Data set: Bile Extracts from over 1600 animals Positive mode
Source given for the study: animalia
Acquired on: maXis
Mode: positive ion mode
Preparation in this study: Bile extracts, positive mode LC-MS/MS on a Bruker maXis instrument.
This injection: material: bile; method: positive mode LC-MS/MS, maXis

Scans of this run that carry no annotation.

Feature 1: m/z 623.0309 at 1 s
mz	relative abundance
289.9405	7
290.9282	4
291.9364	5
329.9634	5
331.9526	14
351.9597	7
353.9561	4
393.9703	22
413.9740	14
415.9715	14
455.9901	18
457.9832	7
475.9932	21
477.9892	40
540.0064	89
541.0078	11
558.0166	30
623.0317	100

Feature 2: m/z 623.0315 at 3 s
mz	relative abundance
289.9448	6
329.9600	6
331.9542	12
351.9584	10
373.9606	6
391.9685	5
393.9691	22
395.9691	5
413.9759	12
415.9690	15
455.9875	19
457.9817	7
475.9941	24
477.9878	38
540.0048	100
541.0085	11
558.0145	33
623.0320	94

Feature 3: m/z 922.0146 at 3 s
mz	relative abundance
789.9403	3
789.9966	5
922.0096	100

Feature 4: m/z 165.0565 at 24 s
mz	relative abundance
95.0496	14
96.0440	3
103.0208	2
103.0571	81
104.0617	14
107.0488	4
111.0521	2
118.0684	5
119.0505	8
119.0731	5
120.0526	7
120.0824	100
121.0862	13
123.0463	5
131.0396	2
137.0452	4

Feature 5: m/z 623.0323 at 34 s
mz	relative abundance
125.9940	6
289.9454	11
331.9525	15
351.9558	8
373.9638	6
393.9691	24
413.9782	17
415.9733	16
455.9878	23
457.9843	6
475.9901	25
477.9886	43
478.9780	5
540.0065	100
541.0118	12
558.0208	32
559.0221	5
623.0339	94

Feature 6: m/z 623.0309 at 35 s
mz	relative abundance
289.9436	9
331.9531	13
351.9606	11
352.9439	5
353.9538	8
373.9655	6
393.9730	23
413.9779	17
415.9724	15
455.9873	21
457.9821	7
475.9919	27
477.9894	45
478.9886	6
540.0067	100
541.0137	11
558.0173	29
623.0297	84

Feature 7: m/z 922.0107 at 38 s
mz	relative abundance
143.1034	5
175.1231	17
176.1256	7
316.1362	5
462.1513	5
463.0871	6
677.9873	5
790.0045	5
922.0199	100

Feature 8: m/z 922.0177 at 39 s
mz	relative abundance
175.1239	10
210.0516	5
227.0071	5
418.1472	5
473.9945	5
553.0679	5
922.0234	100

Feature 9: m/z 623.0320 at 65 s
mz	relative abundance
287.9472	7
289.9447	8
331.9525	13
333.9497	6
351.9607	13
393.9728	24
413.9773	16
415.9733	14
455.9879	22
457.9841	8
475.9937	27
477.9897	36
478.9817	5
540.0068	100
541.0074	13
558.0188	33
559.0158	5
623.0321	93

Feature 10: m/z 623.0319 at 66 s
mz	relative abundance
287.9468	5
289.9411	6
290.9283	5
331.9534	12
351.9615	9
353.9556	5
373.9607	6
393.9706	23
413.9755	15
415.9732	16
455.9858	19
457.9772	6
475.9911	22
477.9886	35
540.0065	100
541.0089	13
558.0153	30
623.0312	89

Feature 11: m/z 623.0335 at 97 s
mz	relative abundance
287.9489	5
289.9457	8
291.9386	6
331.9519	15
351.9622	10
393.9721	26
413.9790	18
415.9743	15
455.9857	20
457.9853	8
475.9927	25
477.9904	41
478.9804	5
539.9001	5
540.0089	100
541.0091	12
558.0178	30
623.0342	93

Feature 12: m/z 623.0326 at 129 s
mz	relative abundance
269.9365	5
287.9472	5
289.9439	9
331.9533	10
351.9605	8
353.9556	6
393.9716	27
413.9751	15
415.9713	15
455.9893	19
457.9841	9
475.9937	26
477.9905	40
478.9848	7
540.0076	100
541.0071	10
558.0162	37
623.0345	87

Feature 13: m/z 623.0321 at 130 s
mz	relative abundance
289.9424	7
291.9367	4
331.9545	13
351.9569	9
353.9536	5
393.9701	25
395.9619	4
413.9744	15
415.9738	15
455.9874	20
457.9824	7
475.9926	23
477.9905	40
478.9872	5
540.0078	100
541.0109	12
558.0181	38
623.0339	92

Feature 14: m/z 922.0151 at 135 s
mz	relative abundance
226.0495	2
582.7469	2
633.4271	2
641.2092	2
762.5595	3
769.7853	3
789.9869	3
922.0138	100

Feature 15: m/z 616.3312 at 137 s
mz	relative abundance
127.0877	9
155.0816	25
157.0973	9
163.0802	11
185.0938	18
185.1556	7
197.1349	7
212.0860	9
213.1636	15
227.0931	9
229.1209	9
299.1379	9
317.0547	9
317.1463	100
318.1253	10
318.1490	19
404.1760	31
405.1825	14

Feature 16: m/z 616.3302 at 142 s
mz	relative abundance
155.0806	18
157.0775	11
157.0968	13
185.0915	20
185.1666	30
186.1729	7
202.0869	12
212.1006	17
213.1526	14
227.0992	7
242.1137	13
299.1353	23
317.1445	100
318.1417	17
386.1522	7
404.1722	40
405.1781	11
540.0193	8

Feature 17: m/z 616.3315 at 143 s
mz	relative abundance
106.0505	7
127.0863	8
155.0832	32
157.0767	8
157.0965	13
185.0927	19
185.1694	21
202.0832	8
212.1023	24
213.1605	26
242.1111	16
299.1390	12
300.1405	8
317.1462	100
318.1494	14
386.1537	10
404.1723	38
405.1774	10

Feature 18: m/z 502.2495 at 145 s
mz	relative abundance
145.0633	6
159.0721	4
159.0887	6
173.0607	11
183.1522	6
187.0729	4
210.0931	9
210.1304	5
211.0953	5
213.0967	5
228.1002	5
229.1556	100
230.1517	13
231.1071	4
236.0987	4
256.0965	5
307.1303	4
308.1592	4

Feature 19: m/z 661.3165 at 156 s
mz	relative abundance
126.0527	11
185.0891	7
195.1047	10
199.1018	7
219.1485	11
227.1058	10
263.0727	10
263.1114	30
301.0629	10
318.1285	38
319.1320	14
320.1362	11
321.1903	7
380.1335	7
401.1971	9
415.1799	100
416.1540	8
416.1887	22

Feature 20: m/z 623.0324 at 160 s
mz	relative abundance
287.9505	6
289.9397	5
329.9549	5
331.9542	11
351.9601	9
391.9751	6
393.9701	24
413.9783	16
415.9704	13
455.9926	18
457.9855	7
475.9936	25
477.9888	44
478.9880	7
540.0044	100
541.0128	13
558.0172	32
623.0323	100

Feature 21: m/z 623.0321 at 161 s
mz	relative abundance
269.9404	5
289.9442	7
290.9286	5
331.9535	13
351.9582	9
393.9701	18
395.9674	6
413.9750	14
415.9717	15
455.9832	22
457.9805	6
475.9944	20
477.9892	38
478.9885	5
540.0067	100
541.0115	12
558.0159	29
623.0317	74

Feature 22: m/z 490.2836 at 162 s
mz	relative abundance
118.0841	12
120.0831	17
126.1301	6
131.0743	8
142.1227	16
143.1283	6
159.0576	9
159.0793	26
175.1109	33
187.1441	100
188.1499	9
211.1076	6
215.1290	21
219.1465	6
227.1050	7
229.1174	6
276.1531	28
323.1680	7

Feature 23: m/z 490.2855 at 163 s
mz	relative abundance
101.0741	6
118.0885	6
131.0572	5
131.0839	13
142.1227	11
143.1216	9
159.0767	18
175.1084	17
176.1163	11
187.1442	100
188.1472	13
215.1364	14
217.1168	5
226.0929	5
227.0968	9
242.1147	6
258.1509	5
276.1530	14

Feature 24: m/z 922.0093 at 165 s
mz	relative abundance
227.0950	3
243.0995	3
272.1756	3
297.1138	3
301.0713	41
302.0638	8
303.0801	5
377.1016	3
377.1393	5
399.1064	3
405.1925	4
489.2039	3
604.1812	3
611.1058	3
641.1488	3
677.9958	3
789.9941	7
922.0128	100

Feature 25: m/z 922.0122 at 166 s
mz	relative abundance
218.1262	3
301.0252	4
301.0744	26
302.0686	4
302.1267	5
303.0408	3
303.0669	3
377.1458	9
378.1544	5
399.1209	15
411.4150	3
515.2347	3
547.1673	3
585.6155	3
642.0225	3
677.9653	3
725.1218	3
922.0162	100

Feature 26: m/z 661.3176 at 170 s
mz	relative abundance
184.1542	4
185.0945	8
195.1120	5
217.1342	5
219.1479	7
221.0781	8
229.1587	13
230.1474	4
245.1223	6
247.1495	10
263.1069	9
318.1226	37
319.1276	7
415.1817	100
416.1840	18
417.1706	4
417.1916	5
622.0079	4

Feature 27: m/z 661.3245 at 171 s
mz	relative abundance
120.0698	4
157.0974	4
167.1215	4
185.0939	6
195.1135	6
219.1463	10
221.0802	6
229.1501	6
247.1406	7
263.1037	17
318.1294	34
319.1399	6
415.0838	8
415.1819	100
416.1896	15
417.1614	5
417.1953	6
602.0274	5

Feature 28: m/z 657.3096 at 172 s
mz	relative abundance
171.0677	4
171.0828	7
183.1461	8
185.0949	6
229.1539	100
230.1358	7
230.1617	15
247.1494	7
263.1020	9
282.1335	5
316.1852	7
318.1237	13
324.0924	5
342.1339	7
393.1421	8
411.1512	6
415.1807	44
416.1970	4

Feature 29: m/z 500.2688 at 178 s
mz	relative abundance
145.1058	7
173.0998	7
174.0593	6
183.1334	7
195.0833	9
197.0777	7
215.1459	25
216.1419	6
221.1239	7
229.0666	7
229.1550	100
230.1608	17
231.1617	6
244.1161	6
256.1049	8
258.0823	7
270.1514	7
341.1638	7

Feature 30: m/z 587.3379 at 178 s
mz	relative abundance
141.1026	28
169.0707	10
169.0999	50
173.0986	8
186.1303	11
197.1097	14
197.1289	26
215.1375	11
217.1168	10
229.1568	15
256.1215	13
268.1657	11
274.0950	10
274.1408	100
275.1371	11
276.1453	8
296.2031	11
475.9901	8

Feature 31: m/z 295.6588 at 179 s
mz	relative abundance
116.0725	35
120.0730	7
127.0945	7
129.0733	10
129.1054	66
136.0648	7
143.0820	7
161.0938	17
175.1291	11
186.1273	30
187.1148	7
197.0897	8
197.1262	9
217.0733	10
217.1185	100
218.1277	18
255.1430	8
269.0415	7

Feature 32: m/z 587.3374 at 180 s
mz	relative abundance
129.0987	9
141.1045	17
159.0661	5
169.0997	39
177.0867	9
181.0911	5
186.1257	12
187.1150	6
187.1451	7
197.1259	30
215.1465	11
217.1205	5
244.1410	6
256.1333	8
274.1381	100
275.1435	11
296.1945	6
373.2076	6

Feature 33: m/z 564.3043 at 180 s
mz	relative abundance
118.0634	4
136.0783	37
141.1016	11
169.0984	6
199.1029	5
217.1188	100
218.1215	18
223.1183	4
229.1030	5
249.1595	29
250.1574	5
268.1645	4
277.1569	22
278.1547	6
288.1488	10
289.1475	4
348.1950	4
562.2177	5

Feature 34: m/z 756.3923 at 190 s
mz	relative abundance
120.0816	4
167.1159	6
169.0937	6
195.1137	13
219.0981	4
219.1467	6
247.1437	9
316.1533	16
317.1505	6
413.2032	49
413.2592	4
414.2035	12
441.2481	3
510.2542	100
511.2616	34
512.2492	5
622.0204	6
657.3400	4

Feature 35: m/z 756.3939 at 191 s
mz	relative abundance
126.0560	5
141.1052	4
169.1009	3
195.1156	11
197.1248	4
219.1528	11
247.1471	9
316.1466	14
363.2075	3
413.1002	3
413.2023	52
414.2043	17
415.2039	4
510.1367	3
510.2566	100
511.2626	28
512.2621	5
661.2188	3

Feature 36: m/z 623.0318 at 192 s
mz	relative abundance
289.9392	6
290.9288	5
331.9521	11
351.9576	9
353.9510	5
373.9643	5
393.9698	23
413.9757	18
415.9734	15
455.9862	23
457.9756	7
475.9940	28
477.9879	39
540.0051	100
541.0069	13
558.0151	37
559.0203	5
623.0330	93

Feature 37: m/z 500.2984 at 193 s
mz	relative abundance
136.0754	4
142.1249	3
169.1331	3
169.1490	3
173.1264	3
186.0902	3
187.1084	100
187.1407	9
188.1109	11
197.1294	31
215.1427	14
216.1417	5
229.1507	3
255.1192	3
286.1813	6
296.1802	3
297.1968	3
349.1158	3

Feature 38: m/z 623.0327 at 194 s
mz	relative abundance
289.9438	8
290.9286	5
329.9591	5
331.9534	13
351.9625	10
353.9559	6
373.9640	5
393.9702	24
413.9768	15
415.9692	17
455.9857	20
475.9910	24
477.9903	38
478.9848	5
540.0063	100
541.0101	11
558.0175	31
623.0328	83

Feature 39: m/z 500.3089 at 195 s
mz	relative abundance
120.0821	4
152.0895	4
169.1384	7
185.1780	3
187.0639	7
187.1097	100
187.1442	7
188.1138	4
197.1304	50
198.1295	3
215.1367	16
216.1446	3
235.0657	3
243.1311	4
286.1756	8
296.1644	3
296.2032	4
301.1120	3

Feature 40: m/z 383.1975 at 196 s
mz	relative abundance
110.0676	12
120.0836	10
136.0770	37
156.0793	69
157.0774	12
173.0562	12
178.0754	18
185.1674	19
195.0900	9
213.0952	27
223.1059	100
229.1275	9
229.1580	16
235.1027	11
251.1051	10
310.1492	55
311.1481	10
331.2255	12

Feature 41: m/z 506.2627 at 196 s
mz	relative abundance
129.0717	11
130.0423	7
130.0699	9
132.0805	9
159.0623	11
159.0938	100
171.0780	7
173.1017	7
173.1242	9
187.0827	10
201.1273	14
229.1024	7
260.1421	17
261.1423	6
270.1215	7
288.1357	7
289.1190	31
306.1464	10

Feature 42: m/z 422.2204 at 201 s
mz	relative abundance
112.0846	17
119.0831	50
120.0860	27
140.0728	20
195.0771	48
203.1068	14
212.1037	22
215.1396	100
230.1113	67
240.0994	20
244.0912	19
255.1058	20
312.1945	14
354.2057	18
371.2309	51
372.2012	18
383.1718	21
400.1939	34

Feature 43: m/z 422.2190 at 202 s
mz	relative abundance
101.0730	23
112.0908	18
119.0834	42
129.0694	15
129.1025	14
140.0727	11
178.0564	14
195.0799	36
203.0921	11
212.1024	11
213.0965	15
215.1393	100
230.1158	41
255.1107	20
354.2010	12
371.2400	21
383.1705	12
400.1724	14

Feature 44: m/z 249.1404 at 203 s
mz	relative abundance
109.0663	6
110.0326	5
110.0732	100
111.0784	6
114.0968	4
120.0842	8
129.1085	4
141.1011	6
156.0789	54
159.1206	10
166.0606	15
169.1327	5
175.1187	4
178.1360	12
215.1382	8
228.1840	9
234.1261	7
240.1355	5

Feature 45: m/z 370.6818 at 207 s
mz	relative abundance
110.0730	29
129.1063	11
147.1138	8
166.0600	19
166.1015	9
167.0956	17
173.1313	12
193.1117	8
195.0895	16
211.1183	13
221.1066	9
222.0892	20
229.1536	58
239.1151	100
240.1170	10
242.1473	8
244.1681	10
277.1271	8

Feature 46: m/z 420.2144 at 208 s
mz	relative abundance
110.0736	66
129.1071	12
207.0869	13
211.1199	15
215.1415	13
229.1207	19
229.1550	100
230.1589	13
239.1154	25
253.0926	10
294.1581	12
310.1228	11
320.1663	15
327.1315	9
338.1747	14
383.1707	9
393.1479	20
411.1597	30

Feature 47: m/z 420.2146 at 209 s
mz	relative abundance
110.0751	36
129.1029	11
157.1052	13
185.0683	9
207.0882	11
215.1312	12
229.1559	100
230.1564	20
239.1162	18
253.0906	11
310.1160	16
320.1719	14
338.1861	21
365.1323	10
366.1462	10
367.1351	14
393.1585	14
411.1649	16

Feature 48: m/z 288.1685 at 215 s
mz	relative abundance
110.0739	9
112.0897	17
116.0757	9
120.0828	100
127.0854	25
129.1065	9
140.0824	20
155.0821	16
158.0925	19
175.0864	9
175.1226	69
212.1424	11
215.1152	32
219.1505	18
255.0796	9
255.1427	51
256.1362	8
272.1744	18

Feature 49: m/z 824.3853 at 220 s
mz	relative abundance
136.0771	24
157.0987	5
185.0923	7
186.0905	3
215.1404	100
216.1468	11
235.1106	16
263.1043	24
264.1039	3
302.1724	9
312.1549	5
381.2149	6
399.2211	48
400.2176	13
426.1710	9
523.2108	5
562.2922	6
610.2555	4

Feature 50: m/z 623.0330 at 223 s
mz	relative abundance
269.9397	4
289.9453	6
290.9285	4
291.9400	4
331.9524	11
351.9595	7
393.9706	21
413.9756	14
415.9738	12
455.9869	18
457.9839	6
475.9937	22
477.9885	36
540.0054	100
541.0088	12
558.0167	33
559.0194	5
623.0322	98

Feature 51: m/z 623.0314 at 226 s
mz	relative abundance
269.9360	4
289.9441	8
331.9548	13
351.9603	8
353.9509	5
393.9702	21
413.9771	13
415.9715	12
455.9857	19
457.9838	7
475.9931	22
477.9882	38
478.9826	5
540.0056	100
541.0087	12
558.0163	35
559.0198	4
623.0320	97

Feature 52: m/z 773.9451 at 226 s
mz	relative abundance
126.0238	3
161.1334	2
199.1492	4
208.0645	2
319.2411	3
337.2513	8
338.2546	2
382.2031	4
462.2654	100
463.2689	31
464.2676	9
480.2752	14
481.2760	4
498.2869	5

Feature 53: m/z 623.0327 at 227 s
mz	relative abundance
269.9372	5
289.9440	6
331.9524	11
333.9496	4
351.9596	8
353.9568	5
393.9706	21
413.9774	14
415.9734	13
455.9852	17
457.9855	7
475.9922	21
477.9886	38
478.9920	6
540.0056	100
541.0073	11
558.0171	34
623.0309	91

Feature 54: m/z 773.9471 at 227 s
mz	relative abundance
323.2367	11
448.2492	74
449.2539	18
460.2483	26
462.2636	48
463.2668	15
466.2599	61
467.2664	14
478.2621	100
479.2627	30
480.2751	64
481.2812	19
484.2734	24
496.2700	44
497.2773	13
502.2820	27
514.2807	22
532.2948	17

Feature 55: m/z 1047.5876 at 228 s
mz	relative abundance
335.2361	4
448.2486	4
460.2512	20
461.2536	6
462.2642	10
466.2610	4
478.2608	100
479.2635	30
480.2696	16
481.2733	4
496.2703	40
497.2749	12
498.2763	5
514.2814	24
515.2850	7
516.2891	4
532.2918	26
533.2977	7

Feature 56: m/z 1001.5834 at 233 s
mz	relative abundance
337.2529	7
338.2548	2
450.2664	35
451.2699	11
452.2691	3
462.2656	43
463.2691	12
464.2722	4
468.2762	7
478.2612	4
480.2769	100
481.2802	29
482.2762	9
498.2874	17
499.2907	5
516.2952	6

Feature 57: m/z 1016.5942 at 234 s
mz	relative abundance
450.2673	9
451.2669	3
462.2672	13
463.2743	4
464.2814	6
468.2773	5
480.2766	100
481.2803	33
482.2780	10
483.2769	2
486.2908	2
498.2882	44
499.2895	13
500.2866	4
516.2981	30
517.3002	9
518.2977	2
1001.5785	4

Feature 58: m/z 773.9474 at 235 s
mz	relative abundance
337.2511	4
462.2664	17
463.2684	5
480.2762	100
481.2796	30
482.2778	9
498.2872	15
499.2893	4
516.2971	7
517.3017	2

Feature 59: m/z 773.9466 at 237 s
mz	relative abundance
337.2517	4
462.2663	18
463.2697	5
480.2761	100
481.2803	30
482.2770	8
498.2871	15
499.2910	5
516.2974	7

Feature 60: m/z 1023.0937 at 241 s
mz	relative abundance
462.2651	19
463.2711	5
480.2772	100
481.2792	31
482.2762	10
483.2818	2
498.2871	45
499.2914	14
500.2855	5
516.2990	47
517.3007	14
518.2977	4
995.5808	2
1013.5825	6
1014.5915	4
1015.5965	3
